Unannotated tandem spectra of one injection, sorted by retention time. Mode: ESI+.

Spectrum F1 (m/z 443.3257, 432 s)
strong (>30%): 443.3314
medium (5-30%): 326.3110
weak (<5%): 125.0949 132.9525 140.8840 163.1435 186.0971 189.1094 200.9263 219.8482 287.1932 307.7246 311.2908 312.3088 320.7144 321.2267 325.3061 348.1713 350.0084 356.9008 360.6708 363.7846 369.9604 376.7288 380.7727 386.3585 399.2254 402.0340 408.0705 423.2993 425.3452 427.3466 441.2286 441.3495

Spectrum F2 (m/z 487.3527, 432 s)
strong (>30%): 487.3598
weak (<5%): 95.9506 135.0815 148.9432 164.0702 235.1259 241.0963 257.1949 258.9630 288.9396 294.0060 298.2633 299.2610 323.3323 324.1954 345.4026 351.3166 389.8993 421.1440 422.1494 426.2241 442.1196 444.0090 466.7471 469.3652 470.3229 470.8713 473.2843 478.4292 481.7872 481.9576 484.3069 485.3105 485.8280

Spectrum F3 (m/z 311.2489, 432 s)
strong (>30%): 89.8811 95.0888 123.1193 131.0841 158.0412 177.1284 182.1084 188.9233 201.8613 209.7818 237.2303 239.2610 245.1119 271.2639 271.8215 281.2708 291.2006 293.2114 309.1315 309.2068 309.2452 309.2872
medium (5-30%): 193.9157

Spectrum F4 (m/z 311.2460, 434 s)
strong (>30%): 111.1169 128.0977 137.1362 141.0988 147.0881 153.9418 206.0649 221.7613 237.2238 255.8237 265.2426 275.0002 295.1431 297.0164 309.1286 309.1903
medium (5-30%): 229.0974 277.2326

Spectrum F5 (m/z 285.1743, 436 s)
strong (>30%): 133.1063 133.8214 134.0310 136.0130 150.1358 182.0413 206.1996 211.2026 212.1727 225.2222 226.2149 237.2273 247.2417 247.9056 265.1394 265.2529
medium (5-30%): 259.9762

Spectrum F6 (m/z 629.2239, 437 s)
strong (>30%): 95.0811 104.1125 107.0883 123.1171 153.0864 226.0802 229.1973 231.1177 239.0856 261.0971 285.1819 289.2070 296.1772 305.2438 311.1839 312.2697 322.3454 349.1971 355.2859 365.1297 367.2397 377.2660 391.2328 420.8297 423.2503 431.3677 440.3345 446.2347 447.3917 495.2040 517.3028 563.3915 573.6563 602.8106 627.4196 627.5564

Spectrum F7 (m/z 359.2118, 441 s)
strong (>30%): 105.0365 111.1108 173.8799 191.9308 194.7786 210.0240 230.9512 236.2533 245.2178 246.2349 281.0337 286.2629 291.1666 295.1879 297.1060 304.8300 318.2205 319.9591 320.9460 332.8205 337.2103 353.8803 356.2733 356.3294 357.1363 357.2346 357.2994
medium (5-30%): 130.1015

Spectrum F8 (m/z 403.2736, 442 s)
strong (>30%): 107.0843 167.1825 223.1096 229.2125 242.2258 248.2005 257.1985 266.7040 267.1658 283.2607 312.2207 317.2027 325.2711 326.8063 331.2252 337.0984 359.0099 362.2112 371.3325 401.3004 401.3813
medium (5-30%): 200.8194 266.2005 269.1670 303.1958 313.7877 336.2684 338.1031 355.2299 371.8006 380.7964 401.2559

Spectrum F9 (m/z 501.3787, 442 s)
strong (>30%): 273.1807
medium (5-30%): 147.1150 156.0708 170.0513 208.0674 211.2087 217.1066 241.1861 249.2300 255.1945 267.2048 269.1605 272.8728 272.9550 273.2642 274.1800 274.9250 283.2573 289.1463 300.8783 311.2719 335.1671 336.1370 365.1186 369.2337 427.2976 427.3552 441.2876 457.3314 480.5042 481.3422 484.3293 498.3825 499.3638 501.3751

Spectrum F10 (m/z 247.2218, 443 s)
strong (>30%): 101.0566 109.0998 145.9803 212.1324 229.2124 247.2249
medium (5-30%): 121.1180 128.1567 131.1117 154.0312 171.0989 191.1763 194.1322 229.1855 230.2262 230.7732 245.1870

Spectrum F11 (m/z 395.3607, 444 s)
strong (>30%): 393.3079 395.3661
medium (5-30%): 105.0720 109.1123 111.1194 125.1307 128.0598 131.0822 145.1033 147.1165 157.1070 159.1167 176.1499 180.1826 181.2020 183.1200 195.1900 213.0581 214.0849 233.2196 255.2232 270.2295 275.2715 279.9842 285.1801 296.9076 303.1799 313.2980 329.2036 329.3264 331.1788 354.2779 366.3102 376.2119 377.1770 378.3285

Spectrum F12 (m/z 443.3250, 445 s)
strong (>30%): 177.0544 311.2932 335.2728 345.9433 377.2600
medium (5-30%): 141.9611 271.2347 284.9347 322.1778 333.1660 338.0080 347.2995 355.8004 360.0139 377.1852 378.2776 382.3633 385.2917 398.3713 404.2844 411.3019 425.3334 428.2898 439.2956 440.4101 441.2610 441.3196

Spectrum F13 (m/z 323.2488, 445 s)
strong (>30%): 110.8510 120.0754 127.9292 226.1613 234.2024 241.1275 263.2052 277.0809 295.1268 310.2404 321.1176 321.2496 323.2525
medium (5-30%): 157.1095 258.0321 303.2652 321.6779

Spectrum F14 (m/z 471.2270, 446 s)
strong (>30%): 142.9374 142.9610 162.1662 168.8386 186.9642 187.1657 189.1669 190.1811 210.1337 233.1798 240.1917 245.1680 306.0928 309.1928 315.2169 326.2090 360.2476 373.2639 391.3509 397.3149 401.2004 432.7453 437.2576 440.6519 445.6967 452.4281 453.3472 453.3896 455.2987 459.0180 468.3869 469.3489
medium (5-30%): 357.0776 402.2096 452.3984 462.3116

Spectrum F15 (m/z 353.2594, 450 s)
strong (>30%): 99.0598 125.0239 131.0980 135.0817 147.0837 185.0264 187.0080 201.0254 201.1693 216.0522 217.0333 253.0054 253.1163 289.1803 293.1845 295.2794 296.2837 302.1883 302.9846 304.8409 309.1442 310.1985 311.1556 311.2685 313.2829 329.1674 329.2830 331.1638 331.2959 332.2875 349.1753 350.0573 351.1865 351.2357
medium (5-30%): 227.0542 350.3105

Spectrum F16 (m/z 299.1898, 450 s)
strong (>30%): 92.0586 101.0426 126.0944 135.1233 138.8199 148.1211 161.9663 167.1517 167.1800 172.1419 178.1818 189.1288 216.7490 219.2161 237.2215 238.2280 273.2084 297.2449
medium (5-30%): 151.0397 209.1945 275.2486

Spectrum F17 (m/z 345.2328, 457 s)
strong (>30%): 105.0325 148.1500 163.0741 173.0386 192.2261 193.0023 203.1785 281.1808 287.1866 299.1579 309.2244 313.3012 317.1884 325.2932 327.2129 336.0566 338.3848 343.3013
medium (5-30%): 136.1222 271.2641 293.0071 341.6916 342.0007 342.9363

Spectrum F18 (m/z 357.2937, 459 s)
strong (>30%): 151.1470 247.2450 265.2528 339.2872 355.2665
medium (5-30%): 105.0322 121.0979 123.1125 132.1045 135.1154 137.1333 142.9988 149.1358 153.1230 154.8222 165.1628 177.1280 178.1653 218.9162 227.2034 248.2387 248.2625 249.9556 266.2484 284.2657 287.1926 297.2771 299.1571 299.1916 313.2828 321.2629 323.2602 338.3682 339.1716 341.2752 355.1876

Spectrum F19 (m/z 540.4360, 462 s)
strong (>30%): 523.4193 540.4393
medium (5-30%): 113.1362 117.0888 151.0763 167.9167 176.1022 177.1096 178.1126 221.1340 251.1251 255.1340 264.8577 283.1802 285.2795 300.6987 314.8816 327.2030 329.3090 373.3257 385.1899 419.1576 422.3093 465.3167 471.3166 479.4053 481.3411 495.3195 497.3192 518.1817 522.2128 524.4139 525.4227 537.3589 537.5007 538.3473

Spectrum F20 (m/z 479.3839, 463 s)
strong (>30%): 133.0889 163.0394 177.1117 195.1195 221.1387 283.1805 284.1835 285.2816 288.2028 376.2888 477.0940 477.2169 477.2598
medium (5-30%): 135.0769 221.0836 241.2497 253.1066 262.1825 266.1582 279.0589 287.2136 292.2309 329.3077 330.2984 334.2421 339.2238 379.2830 403.2883 411.3703 423.3119 425.3414 437.3078 438.2823 442.3710 443.3931 477.4244

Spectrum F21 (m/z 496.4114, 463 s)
strong (>30%): 479.3916
medium (5-30%): 116.9553 133.0892 170.8698 175.1447 177.1020 178.1152 185.0831 195.1039 212.1525 219.1229 226.9491 242.7775 255.2326 263.1211 283.1804 285.2805 325.1963 329.3084 334.3112 351.1452 376.2695 376.7715 379.2946 391.3501 427.3757 459.3126 476.3335 479.1133 479.3355 480.3992 481.4052 493.3214 494.2082 494.3542 494.5401

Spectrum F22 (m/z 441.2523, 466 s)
strong (>30%): 441.2573
medium (5-30%): 121.1003 125.0615 142.9348 144.0721 160.8938 185.1290 187.0975 221.1633 247.1633 262.8982 289.1765 291.2039 303.2128 313.2023 320.8141 326.9786 328.2287 341.3383 344.1977 359.3301 361.9267 371.2132 371.3014 379.1625 380.3416 395.2426 402.7964 424.9429 425.3122 427.3423 429.3938 435.2495

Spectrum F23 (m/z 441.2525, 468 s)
strong (>30%): 441.2544
medium (5-30%): 108.0916 142.9396 190.8624 214.1777 221.1899 265.2397 297.2363 303.2613 307.1870 311.2961 311.8828 319.1194 326.2736 335.9505 361.3287 371.2515 377.1808 404.7441 417.1425 421.1194 427.2847 439.2407 439.2824
weak (<5%): 428.2438

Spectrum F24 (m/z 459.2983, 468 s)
strong (>30%): 457.3475
medium (5-30%): 135.1138 135.8644 137.0595 147.0835 155.1074 211.0781 214.1777 223.1301 226.9518 233.1857 239.2239 325.2067 335.0318 339.3261 340.3351 353.4012 359.2810 377.0300 377.2851 383.3012 392.2686 394.1749 395.2227 398.4660 412.3312 424.3112 442.3999 443.2292 448.7101 455.2263 457.2052
weak (<5%): 452.8894 457.0711 457.6968

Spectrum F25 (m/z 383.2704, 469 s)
strong (>30%): 103.0551 107.0819 119.0915 159.1240 229.0768 240.2442 270.3142 285.0958 298.1809 313.2057 313.2448 314.2248 317.1919 331.2141 334.7152 337.8540 341.1688 342.1626 346.8617 359.3605 362.2451 367.2589 380.2953 381.2102 381.2632 381.3022
medium (5-30%): 104.1409 129.9722 250.2647 257.2652 273.2114 283.1499 325.0598 340.1848 343.1795 354.9821

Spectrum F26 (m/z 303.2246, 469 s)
strong (>30%): 135.0491 145.0797 161.1313 237.1568 267.1591 294.7574 301.2269 303.2288
medium (5-30%): 189.1588 211.1303 235.1321 301.1371

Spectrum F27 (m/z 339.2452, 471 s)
strong (>30%): 337.1035 339.2497
medium (5-30%): 151.1153 168.1307 179.0354 179.1073 198.1935 212.9387 221.1279 223.0856 225.2669 231.0299 246.8694 273.1258 295.1983 299.1612 307.9726 323.7620 337.1848 337.2695
weak (<5%): 186.9234 301.6760

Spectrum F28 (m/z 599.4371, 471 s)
strong (>30%): 128.0394 160.9671 186.9343 213.0956 247.0695 298.2702 299.2369 313.2134 313.7662 332.1710 343.1831 375.0425 378.2756 405.4854 415.2302 427.2890 433.2837 433.3458 451.2307 453.3005 507.3602 525.3463 527.0492 529.2676 538.4050 539.2828 545.7963 549.7792 568.2441 580.4070 581.4193 596.3822 596.4250 597.3498 597.3899 597.8607

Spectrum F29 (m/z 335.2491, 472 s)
strong (>30%): 219.1022 220.1139 237.1997 269.9314 282.0290 291.2142 323.1069 333.0857 333.1729 333.2631
medium (5-30%): 167.9424 292.8128

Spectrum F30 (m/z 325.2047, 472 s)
strong (>30%): 253.0969 261.2099 279.2296 325.2066
medium (5-30%): 93.0849 95.0966 99.0458 133.1040 147.1183 149.1279 155.1942 159.1114 160.0971 163.1511 174.1346 197.0714 203.2464 217.1914 251.2290 262.1565 281.2207 285.7581 323.2286
weak (<5%): 181.1615

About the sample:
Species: Homo sapiens
Instrument: maXis
Run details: method: electrospray ionization (positive), C18 reverse phase, maXis Impact; extract: ethanol-water (1:1); clinical group: healthy; material: skin swab
Project: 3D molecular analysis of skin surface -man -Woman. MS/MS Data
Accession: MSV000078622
